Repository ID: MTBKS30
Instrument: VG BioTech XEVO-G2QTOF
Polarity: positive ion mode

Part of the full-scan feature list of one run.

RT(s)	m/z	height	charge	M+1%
236	536.153	3.3e2	-	-
236	267.162	1.3e2	-	-
236	142.122	1.2e2	-	-
237	391.154	1.8e2	-	-
237	627.168	1.8e2	-	-
237	131.050	1.7e2	-	-
237	341.067	1.2e2	-	-
237	137.094	3.5e2	-	-
237	535.136	2.9e2	-	-
237	533.270	2.4e2	-	-
237	223.134	1.8e2	-	-
237	107.070	1.4e2	-	-
237	342.224	1.2e2	-	-
237	182.077	1.1e2	-	-
238	391.146	1.5e2	-	-
238	113.964	1.1e2	-	-
238	534.255	1.1e2	-	-
238	225.144	2.0e2	-	-
238	476.196	1.6e2	-	-
238	173.132	1.2e2	-	-
238	834.270	2.9e2	-	-
238	711.279	1.8e2	-	-
238	468.240	1.6e2	-	-
239	489.176	3.0e2	-	-
239	433.111	2.6e2	-	-
239	209.114	2.4e2	-	-
239	253.149	1.6e2	-	-
239	211.132	1.4e2	-	-
239	633.223	2.7e2	-	-
239	224.156	1.6e2	-	-
239	155.108	1.5e2	-	-
239	387.202	1.4e2	-	-
239	344.080	1.4e2	-	-
239	632.225	4.0e2	-	-
239	110.023	2.6e2	-	-
239	227.127	2.3e2	-	-
239	227.162	2.3e2	-	-
239	134.102	1.2e2	-	-
239	227.120	2.3e2	-	-
239	289.168	2.1e2	-	-
239	468.253	1.6e2	-	-
240	252.086	3.2e2	-	-
240	611.174	3.0e2	-	-
240	582.171	1.9e2	-	-
240	112.017	1.7e2	-	-
240	179.104	1.6e2	-	-
240	484.210	1.3e2	-	-
240	208.141	1.2e2	-	-
240	163.135	1.9e2	-	-
240	181.123	1.8e2	-	-
240	341.059	1.7e2	-	-
240	834.256	1.7e2	-	-
240	183.102	1.4e2	-	-
240	135.078	1.3e2	-	-
240	533.254	2.4e2	-	-
240	612.156	1.8e2	-	-
240	225.148	1.7e2	-	-
240	158.002	1.7e2	-	-
240	206.077	3.9e2	-	-
240	186.958	2.6e2	-	-
240	633.215	2.1e2	-	-
240	503.186	1.5e2	-	-
240	224.166	2.1e2	-	-
240	533.275	2.1e2	-	-
240	503.196	1.9e2	-	-
240	449.099	1.8e2	-	-
240	322.152	1.6e2	-	-
240	533.132	1.4e2	-	-
240	167.107	1.1e2	-	-
240	169.979	2.2e2	-	-
240	857.356	1.9e2	-	-
240	583.162	1.6e2	-	-
240	311.124	1.4e2	-	-
240	209.121	1.3e2	-	-
240	182.083	1.2e2	-	-
240	135.082	1.1e2	-	-
240	636.255	1.1e2	-	-
241	371.211	3.2e2	-	-
241	533.246	2.4e2	-	-
241	836.297	2.9e2	-	-
241	186.952	1.5e2	-	-
241	652.228	1.5e2	-	-
241	837.312	1.4e2	-	-
241	253.155	1.1e2	-	-
241	652.257	2.4e2	-	-
242	135.116	1.2e2	-	-
242	171.994	2.1e2	-	-
242	303.058	1.9e2	-	-
242	449.114	1.8e2	-	-
242	225.158	1.5e2	-	-
242	148.061	1.4e2	-	-
242	130.966	3.7e2	-	-
242	182.985	2.8e2	-	-
242	582.168	2.4e2	-	-
242	573.278	2.4e2	-	-
242	650.219	2.0e2	-	-
242	777.262	1.8e2	-	-
242	374.148	1.5e2	-	-
242	484.218	1.2e2	-	-
242	818.285	1.1e2	-	-
242	395.067	1.1e2	-	-
242	446.165	2.6e2	-	-
242	128.950	2.5e2	-	-
242	186.956	2.3e2	-	-
242	177.056	2.3e2	-	-
242	447.178	1.9e2	-	-
242	220.106	1.6e2	-	-
242	484.195	1.6e2	-	-
242	183.100	1.3e2	-	-
242	652.240	3.5e2	1	34
242	112.017	2.7e2	-	-
242	836.286	1.7e2	-	-
242	116.071	1.4e2	-	-
243	611.171	2.8e2	-	-
243	778.276	1.6e2	-	-
243	535.141	1.4e2	-	-
243	857.331	1.4e2	-	-
243	563.193	1.2e2	-	-
243	285.134	2.5e2	-	-
243	147.044	1.2e2	-	-
243	183.133	1.1e2	-	-
243	347.150	1.2e2	-	-
243	839.304	1.6e2	-	-
243	916.247	1.5e2	-	-
243	154.990	1.4e2	-	-
243	141.959	1.1e2	-	-
243	267.160	1.1e2	-	-
244	355.105	2.2e2	-	-
244	761.265	1.7e2	-	-
244	779.269	1.5e2	-	-
244	227.176	1.2e2	-	-
244	301.034	3.4e2	-	-
246	588.260	1.6e2	-	-
247	211.170	2.6e2	-	-
247	371.206	2.4e2	-	-
247	137.095	1.9e2	-	-
248	533.266	1.9e2	-	-
248	314.144	2.3e2	-	-
249	182.985	1.9e2	-	-
249	285.041	1.9e2	-	-
249	625.158	1.7e2	-	-
249	192.143	1.2e2	-	-
249	193.161	2.9e2	-	-
249	175.145	2.8e2	-	-
249	840.304	2.1e2	-	-
249	139.113	1.2e2	-	-
250	839.279	1.5e2	-	-
250	347.118	2.2e2	-	-
250	672.163	1.6e2	-	-
251	221.154	2.2e2	-	-
251	447.096	2.0e2	-	-
251	142.119	1.5e2	-	-
251	186.961	1.2e2	-	-
251	821.282	3.1e2	1	56
251	110.020	2.6e2	-	-
251	672.177	2.2e2	-	-
251	449.060	2.0e2	-	-
251	822.301	1.7e2	-	-
251	158.003	1.2e2	-	-
251	269.179	1.2e2	-	-
252	111.018	2.2e2	-	-
252	821.307	2.2e2	-	-
252	197.119	1.7e2	-	-
252	653.163	2.1e2	-	-
252	614.208	2.0e2	-	-
252	153.128	1.9e2	-	-
252	171.990	1.2e2	-	-
253	233.117	3.6e2	-	-
253	582.221	2.8e2	-	-
253	239.166	1.6e2	-	-
253	112.021	1.3e2	-	-
254	181.118	2.1e2	-	-
254	435.169	1.5e2	-	-
255	215.108	1.2e2	-	-
255	303.045	3.2e2	-	-
255	186.954	2.3e2	-	-
255	207.138	2.7e2	-	-
255	405.118	2.4e2	-	-
255	636.241	2.1e2	-	-
255	792.333	1.7e2	-	-
255	158.003	1.4e2	-	-
256	511.193	2.9e2	-	-
256	195.136	1.8e2	-	-
257	591.152	1.4e2	-	-
258	372.208	3.7e2	-	-
258	197.114	2.8e2	-	-
258	291.087	2.2e2	-	-
258	629.155	1.7e2	-	-
259	149.130	1.3e2	-	-
259	236.145	2.9e2	-	-
259	533.200	2.8e2	-	-
259	656.166	2.7e2	-	-
259	355.104	2.1e2	-	-
259	636.258	1.8e2	-	-
259	177.056	1.7e2	-	-
259	225.145	1.4e2	-	-
259	181.122	1.4e2	-	-
259	857.358	1.2e2	-	-
260	125.095	1.5e2	-	-
260	135.116	1.1e2	-	-
260	163.150	1.1e2	-	-
260	581.213	2.3e2	-	-
260	255.161	1.5e2	-	-
260	107.086	1.4e2	-	-
260	595.185	1.2e2	-	-
261	484.181	1.1e2	-	-
263	141.091	2.4e2	-	-
263	149.134	2.2e2	-	-
263	643.165	1.6e2	-	-
263	288.066	1.6e2	-	-
263	121.101	1.4e2	-	-
263	643.185	1.3e2	-	-
263	141.957	1.3e2	-	-
263	173.132	3.0e2	-	-
263	416.275	1.8e2	-	-
263	89.507	1.6e2	-	-
263	142.126	1.6e2	-	-
264	606.255	4.0e2	-	-
264	375.237	4.0e2	-	-
264	563.196	2.8e2	-	-
264	184.984	1.2e2	-	-
265	251.130	2.8e2	-	-
265	147.932	1.5e2	-	-
265	169.983	1.3e2	-	-
265	448.223	2.0e2	-	-
265	269.137	1.6e2	-	-
265	109.101	1.4e2	-	-
265	745.729	1.4e2	-	-
266	651.214	2.8e2	-	-
266	930.670	2.7e2	1	47
266	411.165	1.7e2	-	-
266	620.946	1.6e2	-	-
266	287.188	1.3e2	-	-
266	744.538	3.8e2	-	-
266	410.167	3.1e2	-	-
266	499.195	2.5e2	-	-
266	930.410	1.7e2	2	171
266	177.054	1.2e2	-	-
267	745.151	3.6e2	-	-
267	210.160	3.2e2	-	-
267	151.110	1.9e2	-	-
267	346.170	1.1e2	-	-
267	398.162	2.0e2	-	-
267	399.261	1.8e2	-	-
267	255.161	1.3e2	-	-
268	251.127	3.0e2	-	-
268	565.199	1.8e2	-	-
268	584.242	1.4e2	-	-
268	836.281	4.0e2	-	-
268	650.200	1.9e2	-	-
268	186.955	1.9e2	-	-
268	141.093	1.3e2	-	-
269	836.264	2.9e2	-	-
269	294.640	2.7e2	-	-
269	588.261	2.7e2	-	-
269	511.206	1.6e2	-	-
269	450.122	1.5e2	-	-
269	837.312	1.4e2	-	-
269	606.285	1.3e2	-	-
270	630.207	4.2e2	-	-
270	233.123	1.6e2	-	-
271	594.298	3.7e2	-	-
271	660.227	1.2e2	-	-
272	1018.423	3.5e2	-	-
272	135.119	2.5e2	-	-
272	147.119	1.5e2	-	-
273	630.192	2.4e2	-	-
273	135.112	1.9e2	-	-
274	405.123	2.5e2	-	-
274	254.147	1.9e2	-	-
274	175.147	1.3e2	-	-
275	163.040	2.6e2	-	-
275	301.070	2.6e2	-	-
275	579.201	2.4e2	-	-
275	565.207	1.5e2	-	-
275	651.205	1.2e2	-	-
275	253.141	2.4e2	-	-
275	448.220	1.8e2	-	-
275	678.246	1.6e2	-	-
275	447.200	1.4e2	-	-
275	211.136	1.2e2	-	-
275	652.240	1.2e2	-	-
275	563.195	3.4e2	1	39
275	579.188	2.3e2	-	-
276	159.064	3.3e2	-	-
276	130.966	3.0e2	-	-
276	449.100	2.7e2	-	-
276	465.134	2.5e2	-	-
276	102.032	1.4e2	-	-
276	689.226	1.3e2	-	-
276	835.281	3.1e2	-	-
276	706.246	1.5e2	-	-
276	465.217	1.2e2	-	-
277	90.506	1.4e2	-	-
277	448.209	1.4e2	-	-
277	235.137	1.1e2	-	-
277	625.142	3.0e2	-	-
277	745.217	2.6e2	-	-
277	112.020	2.4e2	-	-
277	171.993	1.2e2	-	-
277	153.123	1.2e2	-	-
277	467.239	1.8e2	-	-
277	355.108	1.7e2	-	-
277	548.234	1.4e2	-	-
278	423.102	1.9e2	-	-
278	236.142	1.6e2	-	-
278	402.175	1.1e2	-	-
278	565.215	2.9e2	-	-
278	251.127	1.4e2	-	-
278	184.982	1.3e2	-	-
278	836.299	1.3e2	-	-
278	119.085	3.1e2	-	-
278	588.267	1.9e2	-	-
278	853.310	1.9e2	-	-
278	185.150	1.8e2	-	-
278	469.136	1.6e2	-	-
280	631.190	3.7e2	-	-
280	110.020	3.1e2	-	-
280	469.142	1.8e2	-	-
280	465.193	1.4e2	-	-
280	205.121	1.2e2	-	-
280	630.180	2.6e2	-	-
280	186.954	2.5e2	-	-
280	664.212	1.3e2	-	-
280	243.088	1.3e2	-	-
281	590.272	2.5e2	-	-
281	158.004	1.7e2	-	-
281	202.954	1.3e2	-	-
281	649.208	4.1e2	-	-
281	177.052	1.5e2	-	-
281	165.130	1.3e2	-	-
281	99.079	1.2e2	-	-
281	163.038	2.6e2	-	-
281	606.281	1.3e2	-	-
281	777.230	1.1e2	-	-
282	535.213	2.9e2	-	-
282	620.261	2.6e2	-	-
282	514.286	2.6e2	-	-
282	835.288	2.4e2	-	-
282	527.179	2.3e2	-	-
282	125.092	1.4e2	-	-
282	211.135	1.3e2	-	-
282	766.290	1.2e2	-	-
283	546.204	2.1e2	-	-
283	175.147	1.5e2	-	-
283	834.261	3.2e2	1	56
283	563.214	2.8e2	-	-
283	625.154	2.8e2	-	-
283	630.263	1.6e2	-	-
283	529.200	1.3e2	-	-
283	509.192	2.1e2	-	-
283	169.975	2.6e2	-	-
283	128.951	2.1e2	-	-
283	765.291	1.9e2	-	-
283	633.205	1.8e2	-	-
283	836.300	1.7e2	-	-
283	235.172	1.1e2	-	-
284	186.959	1.8e2	-	-
284	621.254	1.5e2	-	-
284	637.246	1.2e2	-	-
284	509.175	2.5e2	-	-
284	450.103	1.4e2	-	-
284	439.183	1.4e2	-	-
284	705.245	3.3e2	-	-
284	563.195	2.5e2	-	-
284	153.126	1.7e2	-	-
284	620.241	1.3e2	-	-
284	609.160	1.5e2	-	-
285	877.762	3.0e2	-	-
285	692.242	2.4e2	-	-
285	155.107	1.9e2	-	-
285	631.217	1.2e2	-	-
285	209.154	4.0e2	-	-
285	630.188	3.7e2	-	-
285	439.197	3.2e2	-	-
285	112.018	2.7e2	-	-
285	546.198	1.9e2	-	-
285	636.228	1.5e2	-	-
285	133.102	1.4e2	-	-
285	878.392	2.0e2	-	-
285	495.168	1.9e2	-	-
285	141.958	1.1e2	-	-
286	190.957	1.3e2	-	-
286	731.651	1.2e2	2	131
286	650.242	3.5e2	-	-
286	820.261	3.1e2	-	-
286	154.988	1.3e2	-	-
287	634.223	4.1e2	-	-
287	169.977	3.6e2	-	-
287	635.243	1.7e2	-	-
287	285.626	1.4e2	-	-
287	607.149	1.1e2	-	-
287	433.102	1.1e2	-	-
287	661.251	2.4e2	-	-
289	664.235	1.6e2	-	-
289	764.253	1.5e2	-	-
289	171.995	1.2e2	-	-
291	562.412	3.9e2	-	-
291	449.110	2.8e2	-	-
291	485.254	1.5e2	-	-
